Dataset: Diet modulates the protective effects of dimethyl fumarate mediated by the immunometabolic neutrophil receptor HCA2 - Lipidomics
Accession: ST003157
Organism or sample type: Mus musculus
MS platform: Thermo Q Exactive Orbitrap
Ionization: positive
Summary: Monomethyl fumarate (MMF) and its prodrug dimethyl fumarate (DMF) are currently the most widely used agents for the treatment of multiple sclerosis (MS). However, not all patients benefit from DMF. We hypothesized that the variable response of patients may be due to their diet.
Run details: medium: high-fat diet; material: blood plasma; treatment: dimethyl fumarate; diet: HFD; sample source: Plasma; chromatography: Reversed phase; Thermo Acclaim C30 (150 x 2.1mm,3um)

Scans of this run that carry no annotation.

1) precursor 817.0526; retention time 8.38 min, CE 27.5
86.0968 ... 74 | 184.0739 ... 999

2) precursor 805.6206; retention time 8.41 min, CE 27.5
86.0967 ... 47 | 184.0739 ... 999

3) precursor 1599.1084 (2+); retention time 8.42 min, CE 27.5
268.6779 ... 99 | 374.5096 ... 115 | 542.4966 ... 470 | 593.7910 ... 119 | 645.4886 ... 891 | 646.4915 ... 315 | 666.4855 ... 999 | 725.5621 ... 597 | 769.4781 ... 664 | 770.4843 ... 289 | 828.5574 ... 743 | 1198.0983 ... 157 | 1270.0812 ... 161 | 1316.2117 ... 165 | 2155.7959 ... 162

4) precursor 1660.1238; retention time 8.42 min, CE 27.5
146.9814 ... 336 | 153.1156 ... 91 | 176.3562 ... 88 | 184.0728 ... 150 | 189.0520 ... 104 | 276.6748 ... 123 | 559.7405 ... 126 | 645.4883 ... 999 | 646.4863 ... 193 | 671.5024 ... 965 | 769.4818 ... 427 | 795.4977 ... 329 | 828.5594 ... 241

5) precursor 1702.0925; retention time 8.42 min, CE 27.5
146.9818 ... 149 | 174.8621 ... 75 | 190.3320 ... 75 | 197.5345 ... 78 | 232.7058 ... 82 | 240.9664 ... 86 | 301.8818 ... 85 | 315.7613 ... 116 | 368.7953 ... 107 | 368.9977 ... 111 | 377.4901 ... 92 | 392.4851 ... 97 | 419.6640 ... 108 | 451.4722 ... 106 | 645.4888 ... 999 | 769.4787 ... 506 | 828.5568 ... 281 | 1662.9412 ... 142

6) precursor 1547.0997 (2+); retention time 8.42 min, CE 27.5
246.0353 ... 399 | 261.2307 ... 404 | 275.8077 ... 470 | 342.0081 ... 459 | 343.3033 ... 418 | 542.4957 ... 999 | 543.4949 ... 536 | 615.9832 ... 568 | 645.4896 ... 946 | 666.4803 ... 746 | 725.5547 ... 664 | 751.1457 ... 542 | 769.4847 ... 663 | 785.4594 ... 680 | 806.5607 ... 666 | 828.5451 ... 699 | 1058.8193 ... 638

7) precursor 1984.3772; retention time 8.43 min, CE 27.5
146.9815 ... 42 | 184.0739 ... 999 | 185.0762 ... 63 | 198.0899 ... 88 | 237.0895 ... 42 | 355.7226 ... 42 | 478.3299 ... 54 | 542.4999 ... 118 | 597.3193 ... 52 | 632.5989 ... 46 | 645.4877 ... 129

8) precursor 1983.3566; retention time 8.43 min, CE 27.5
184.0739 ... 999 | 189.1721 ... 65 | 198.0898 ... 110 | 328.2327 ... 82 | 350.7064 ... 99 | 464.8066 ... 99 | 525.1053 ... 91 | 542.4928 ... 152 | 550.3318 ... 118 | 645.4901 ... 232 | 666.4877 ... 205 | 933.1531 ... 110 | 1308.7490 ... 138 | 1339.4667 ... 123

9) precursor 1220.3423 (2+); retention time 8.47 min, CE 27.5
184.0740 ... 854 | 315.8053 ... 132 | 365.9014 ... 170 | 386.1565 ... 165 | 645.4871 ... 999 | 646.4855 ... 340 | 666.4976 ... 213 | 769.4852 ... 540 | 828.5619 ... 416 | 829.5525 ... 188 | 1174.6246 ... 260 | 1325.1143 ... 220 | 1577.7731 ... 261

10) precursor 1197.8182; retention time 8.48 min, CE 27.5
91.9519 ... 999 | 495.9797 ... 152 | 518.9995 ... 180 | 636.9984 ... 163

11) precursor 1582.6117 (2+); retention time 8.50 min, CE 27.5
542.4924 ... 434 | 543.4938 ... 85 | 623.5049 ... 87 | 645.4879 ... 999 | 646.4907 ... 203 | 666.4846 ... 503 | 667.4890 ... 95 | 725.5591 ... 273 | 726.5615 ... 56 | 769.4797 ... 592 | 770.4857 ... 131 | 828.5536 ... 629 | 829.5596 ... 165

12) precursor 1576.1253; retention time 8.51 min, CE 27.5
184.0739 ... 999 | 645.4885 ... 41

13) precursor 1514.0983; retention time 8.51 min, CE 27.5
184.0739 ... 999 | 185.0780 ... 136 | 186.0791 ... 50 | 542.4921 ... 115 | 666.4792 ... 84

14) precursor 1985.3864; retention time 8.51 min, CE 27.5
146.9818 ... 137 | 155.1003 ... 41 | 184.0737 ... 327 | 198.0890 ... 96 | 229.4671 ... 48 | 232.0839 ... 49 | 260.0340 ... 61 | 263.3321 ... 50 | 274.6016 ... 50 | 542.4947 ... 401 | 543.4903 ... 120 | 623.5059 ... 154 | 645.4874 ... 999 | 646.4892 ... 121 | 666.4866 ... 402 | 667.5009 ... 66 | 725.5613 ... 115 | 769.4778 ... 395 | 828.5494 ... 278 | 1843.2877 ... 82 | 1949.7600 ... 80

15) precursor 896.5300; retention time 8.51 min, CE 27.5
86.0967 ... 247 | 91.9493 ... 70 | 91.9550 ... 46 | 146.9822 ... 429 | 416.0983 ... 40 | 623.5040 ... 106 | 645.4874 ... 999 | 769.4835 ... 249 | 828.5471 ... 109

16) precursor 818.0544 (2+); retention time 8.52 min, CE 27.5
115.5378 ... 68 | 128.3321 ... 74 | 150.7001 ... 59 | 153.8516 ... 73 | 154.3719 ... 65 | 183.8612 ... 75 | 183.9302 ... 83 | 184.0736 ... 999 | 185.0768 ... 110 | 327.4856 ... 98 | 329.9085 ... 114 | 423.5147 ... 119 | 430.2776 ... 140 | 1476.4165 ... 166

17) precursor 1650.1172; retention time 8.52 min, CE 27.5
122.7289 ... 110 | 134.3844 ... 141 | 146.9810 ... 398 | 159.4275 ... 129 | 184.0737 ... 804 | 185.4680 ... 147 | 185.7003 ... 157 | 281.5114 ... 146 | 341.4770 ... 172 | 512.5269 ... 218 | 645.4888 ... 999 | 646.4918 ... 544 | 672.5133 ... 312 | 770.4834 ... 283 | 936.4318 ... 244 | 1454.0458 ... 286

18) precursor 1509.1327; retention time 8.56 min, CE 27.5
184.0739 ... 999

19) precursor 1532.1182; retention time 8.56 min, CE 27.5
146.9821 ... 387 | 198.0897 ... 72 | 542.4924 ... 999 | 543.4964 ... 484 | 623.5015 ... 64 | 624.5079 ... 52 | 645.4872 ... 558 | 646.4904 ... 351 | 666.4857 ... 812 | 667.4887 ... 454 | 725.5603 ... 252 | 726.5639 ... 143 | 769.4819 ... 214 | 770.4853 ... 185 | 828.5534 ... 163 | 829.5616 ... 125

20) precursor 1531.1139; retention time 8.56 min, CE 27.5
146.9822 ... 227 | 198.0893 ... 46 | 542.4924 ... 999 | 623.5029 ... 49 | 645.4869 ... 629 | 666.4850 ... 833 | 725.5583 ... 252 | 769.4803 ... 300 | 828.5554 ... 156

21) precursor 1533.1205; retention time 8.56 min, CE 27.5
146.9821 ... 440 | 184.0738 ... 241 | 198.0897 ... 94 | 227.8103 ... 41 | 542.4921 ... 999 | 543.4957 ... 732 | 544.4975 ... 212 | 623.5031 ... 44 | 624.5026 ... 61 | 645.4883 ... 467 | 646.4905 ... 468 | 647.4952 ... 211 | 666.4838 ... 701 | 667.4871 ... 702 | 668.4930 ... 225 | 725.5513 ... 195 | 726.5629 ... 241 | 727.5629 ... 107 | 769.4787 ... 160 | 770.4842 ... 185 | 771.4792 ... 132 | 828.5466 ... 123 | 829.5486 ... 137 | 830.5572 ... 101 | 1259.4351 ... 45

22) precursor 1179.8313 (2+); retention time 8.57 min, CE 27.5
198.0887 ... 42 | 542.4924 ... 733 | 543.4943 ... 164 | 577.5703 ... 46 | 623.5048 ... 140 | 645.4880 ... 999 | 646.4910 ... 264 | 666.4845 ... 691 | 667.4881 ... 192 | 701.5596 ... 51 | 725.5595 ... 399 | 726.5608 ... 100 | 769.4808 ... 469 | 770.4855 ... 139 | 828.5551 ... 424 | 829.5597 ... 137

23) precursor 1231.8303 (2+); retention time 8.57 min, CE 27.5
577.5649 ... 45 | 623.5103 ... 87 | 645.4874 ... 999 | 646.4904 ... 232 | 769.4811 ... 451 | 770.4831 ... 152 | 828.5554 ... 401 | 829.5602 ... 123

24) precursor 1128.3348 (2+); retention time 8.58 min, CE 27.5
271.8466 ... 42 | 462.8397 ... 43 | 505.8669 ... 50 | 542.4927 ... 999 | 543.4939 ... 286 | 623.5020 ... 59 | 645.4832 ... 243 | 646.4948 ... 130 | 666.4850 ... 904 | 667.4900 ... 231 | 725.5572 ... 575 | 726.5630 ... 109 | 769.4816 ... 210 | 828.5575 ... 134 | 1318.8303 ... 59 | 1905.4048 ... 63 | 2022.5853 ... 73 | 2030.8174 ... 82 | 2133.6516 ... 60

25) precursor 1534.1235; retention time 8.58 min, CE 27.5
122.1176 ... 83 | 146.9820 ... 695 | 168.8291 ... 81 | 184.0737 ... 999 | 523.4647 ... 106 | 542.4940 ... 607 | 543.4945 ... 440 | 544.4953 ... 308 | 545.4532 ... 167 | 623.5071 ... 96 | 645.4870 ... 723 | 646.4886 ... 372 | 647.4918 ... 202 | 648.5072 ... 119 | 666.4851 ... 555 | 667.4875 ... 543 | 668.4914 ... 281 | 669.4464 ... 202 | 725.5515 ... 202 | 726.5583 ... 177 | 728.5237 ... 107 | 769.4762 ... 310 | 770.4810 ... 151 | 828.5491 ... 155 | 829.5406 ... 145 | 830.5451 ... 132

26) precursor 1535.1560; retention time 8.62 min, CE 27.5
184.0739 ... 999 | 185.0775 ... 52

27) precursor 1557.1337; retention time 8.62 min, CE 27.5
146.9817 ... 291 | 184.0735 ... 126 | 216.1699 ... 49 | 230.0646 ... 58 | 251.1051 ... 57 | 277.8998 ... 56 | 379.6829 ... 67 | 443.0510 ... 75 | 542.4932 ... 999 | 543.4975 ... 553 | 566.0612 ... 76 | 577.5665 ... 344 | 666.4858 ... 676 | 667.4858 ... 509 | 671.5056 ... 559 | 672.5037 ... 386 | 701.5554 ... 326 | 725.5629 ... 267 | 726.5658 ... 115 | 795.4946 ... 135 | 796.5034 ... 104 | 855.5931 ... 140 | 1087.2297 ... 93 | 1090.5931 ... 78

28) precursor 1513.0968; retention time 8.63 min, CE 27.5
184.0738 ... 999 | 185.0772 ... 42

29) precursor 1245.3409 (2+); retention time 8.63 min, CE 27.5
198.0890 ... 62 | 254.4763 ... 68 | 310.8041 ... 64 | 416.5746 ... 63 | 438.4826 ... 56 | 577.5651 ... 156 | 623.5071 ... 87 | 624.5105 ... 100 | 645.4886 ... 999 | 646.4927 ... 514 | 671.5034 ... 660 | 672.5084 ... 292 | 673.5104 ... 67 | 701.5555 ... 252 | 702.5667 ... 109 | 760.6318 ... 100 | 769.4778 ... 603 | 770.4819 ... 302 | 795.5026 ... 233 | 796.5071 ... 196 | 828.5472 ... 489 | 829.5544 ... 193 | 854.5748 ... 249 | 855.5909 ... 102 | 1275.9756 ... 84 | 1414.1761 ... 95 | 1677.5822 ... 96

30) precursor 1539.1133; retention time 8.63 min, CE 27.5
184.0739 ... 999 | 185.0774 ... 69

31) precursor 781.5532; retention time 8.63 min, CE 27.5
86.0967 ... 47 | 91.9493 ... 103 | 184.0739 ... 999 | 185.0772 ... 120

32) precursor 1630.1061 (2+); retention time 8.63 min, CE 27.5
357.8645 ... 300 | 385.4823 ... 276 | 522.9576 ... 317 | 577.5630 ... 423 | 616.7686 ... 346 | 645.4891 ... 982 | 666.4850 ... 421 | 671.5024 ... 572 | 701.5582 ... 797 | 702.5565 ... 506 | 769.4812 ... 999 | 795.4968 ... 519 | 828.5519 ... 740 | 832.5905 ... 488 | 854.5712 ... 393 | 1249.8265 ... 389 | 2338.4224 ... 389

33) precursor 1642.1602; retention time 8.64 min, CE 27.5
184.0739 ... 999 | 185.0765 ... 162 | 186.0785 ... 51 | 245.7036 ... 43 | 475.1897 ... 42 | 556.9629 ... 40 | 577.5688 ... 86 | 645.4930 ... 80 | 646.4933 ... 74 | 657.3948 ... 47 | 671.5214 ... 59

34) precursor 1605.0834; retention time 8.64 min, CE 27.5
124.9997 ... 60 | 146.9817 ... 90 | 147.0891 ... 46 | 157.9241 ... 40 | 169.5549 ... 49 | 184.0738 ... 999 | 185.0767 ... 64 | 190.4612 ... 60 | 195.5683 ... 46 | 218.3566 ... 55 | 218.3765 ... 53 | 228.8618 ... 49 | 240.7629 ... 60 | 265.2846 ... 56 | 276.8409 ... 58 | 305.9335 ... 56 | 542.4948 ... 76 | 645.4885 ... 123 | 694.4644 ... 74 | 769.4894 ... 91 | 771.2493 ... 68 | 993.4047 ... 90 | 1311.2728 ... 87

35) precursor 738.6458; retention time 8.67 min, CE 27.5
184.0740 ... 999

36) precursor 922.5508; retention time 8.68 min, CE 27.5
86.0967 ... 260 | 91.9468 ... 59 | 91.9533 ... 221 | 146.9823 ... 417 | 513.2418 ... 50 | 649.5184 ... 114 | 671.5029 ... 999 | 795.4933 ... 318 | 854.5656 ... 103

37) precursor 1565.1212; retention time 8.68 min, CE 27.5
184.0739 ... 999 | 185.0775 ... 66 | 577.5612 ... 72 | 645.4872 ... 72 | 701.5643 ... 67 | 870.3096 ... 42 | 1503.0258 ... 43

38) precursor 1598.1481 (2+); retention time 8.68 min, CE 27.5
258.5045 ... 265 | 275.8030 ... 315 | 281.5156 ... 292 | 332.2710 ... 352 | 382.7197 ... 400 | 426.2455 ... 347 | 483.6491 ... 438 | 577.5681 ... 919 | 645.4904 ... 721 | 666.4853 ... 579 | 671.5077 ... 457 | 701.5609 ... 999 | 760.6423 ... 488 | 769.4808 ... 625 | 792.5908 ... 458 | 1233.9779 ... 420 | 1599.7692 ... 545

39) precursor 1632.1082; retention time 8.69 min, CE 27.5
127.7863 ... 50 | 146.9390 ... 69 | 146.9819 ... 146 | 164.0693 ... 70 | 172.5645 ... 82 | 184.0737 ... 999 | 185.0766 ... 95 | 196.5007 ... 75 | 310.8137 ... 99 | 348.7678 ... 94 | 428.6027 ... 98 | 577.5659 ... 152 | 600.9250 ... 106 | 601.7877 ... 111 | 609.4930 ... 108 | 701.5623 ... 137 | 963.7151 ... 122

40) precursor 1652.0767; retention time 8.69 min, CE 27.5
136.2500 ... 131 | 139.4122 ... 139 | 146.9818 ... 496 | 159.0610 ... 155 | 160.4594 ... 158 | 183.3377 ... 146 | 184.0738 ... 358 | 541.1232 ... 202 | 577.5682 ... 270 | 645.4837 ... 999 | 671.5027 ... 313 | 701.5528 ... 295 | 759.9905 ... 257 | 963.1138 ... 247 | 1510.4426 ... 288

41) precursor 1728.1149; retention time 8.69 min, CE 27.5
146.9813 ... 720 | 181.5442 ... 293 | 245.3000 ... 366 | 409.7788 ... 411 | 559.2235 ... 424 | 645.4879 ... 862 | 671.5063 ... 999 | 672.5046 ... 566 | 854.5818 ... 479 | 1089.2134 ... 492 | 1541.0289 ... 605 | 1681.7750 ... 556

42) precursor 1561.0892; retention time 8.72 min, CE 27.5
146.9822 ... 869 | 172.1372 ... 93 | 184.0740 ... 999 | 184.0874 ... 176 | 226.3900 ... 121 | 253.1525 ... 133 | 380.3108 ... 129 | 423.8874 ... 133 | 550.4955 ... 150 | 571.4746 ... 429 | 572.4793 ... 248 | 577.5684 ... 311 | 578.5681 ... 215 | 621.4901 ... 323 | 622.4952 ... 236 | 645.4871 ... 663 | 646.4930 ... 456 | 695.4631 ... 307 | 701.5604 ... 288 | 754.5316 ... 210 | 769.4821 ... 295 | 770.4861 ... 187

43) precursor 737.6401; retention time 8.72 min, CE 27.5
184.0740 ... 999

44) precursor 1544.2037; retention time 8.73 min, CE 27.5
146.9817 ... 125 | 184.0738 ... 999 | 577.5662 ... 266 | 578.5682 ... 209 | 579.5746 ... 53 | 621.4908 ... 118 | 622.4843 ... 158 | 701.5571 ... 230 | 702.5613 ... 230 | 703.5632 ... 67 | 745.4885 ... 64 | 746.4849 ... 44 | 760.6378 ... 54 | 761.6376 ... 90 | 805.5555 ... 61 | 1125.6129 ... 43 | 1328.6996 ... 52 | 1361.7968 ... 49

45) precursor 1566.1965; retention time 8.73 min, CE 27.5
124.9997 ... 42 | 146.9817 ... 47 | 184.0738 ... 999 | 185.0772 ... 180 | 577.5656 ... 95 | 578.5676 ... 57 | 621.4897 ... 43 | 701.5548 ... 93 | 702.5682 ... 41

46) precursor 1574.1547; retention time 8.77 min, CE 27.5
124.9996 ... 47 | 184.0739 ... 999 | 621.4829 ... 75

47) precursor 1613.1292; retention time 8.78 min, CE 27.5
120.5372 ... 68 | 131.3204 ... 60 | 143.9638 ... 76 | 183.7238 ... 91 | 184.0737 ... 999 | 186.1802 ... 86 | 219.4965 ... 98 | 431.7847 ... 114 | 621.4903 ... 253 | 622.4916 ... 244 | 647.4932 ... 165 | 745.4816 ... 179 | 1081.2955 ... 137 | 1521.6355 ... 142

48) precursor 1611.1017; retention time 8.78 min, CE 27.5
126.0737 ... 168 | 131.0465 ... 196 | 132.6210 ... 169 | 146.9821 ... 343 | 147.3472 ... 209 | 153.4935 ... 183 | 184.0743 ... 999 | 197.6894 ... 213 | 621.4917 ... 803 | 645.4922 ... 439 | 646.4948 ... 355 | 829.5772 ... 366

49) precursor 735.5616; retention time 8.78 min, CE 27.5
184.0740 ... 999 | 185.0773 ... 324 | 186.0785 ... 237

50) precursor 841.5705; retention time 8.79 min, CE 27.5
72.9344 ... 116 | 91.9504 ... 999 | 93.7410 ... 144 | 105.6746 ... 135 | 121.8477 ... 125 | 131.3435 ... 119 | 177.4439 ... 144 | 197.6948 ... 125

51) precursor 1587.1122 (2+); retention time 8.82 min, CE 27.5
599.5063 ... 71 | 600.5085 ... 55 | 621.4874 ... 999 | 622.4906 ... 585 | 745.4802 ... 564 | 746.4839 ... 331 | 804.5539 ... 594 | 805.5571 ... 451
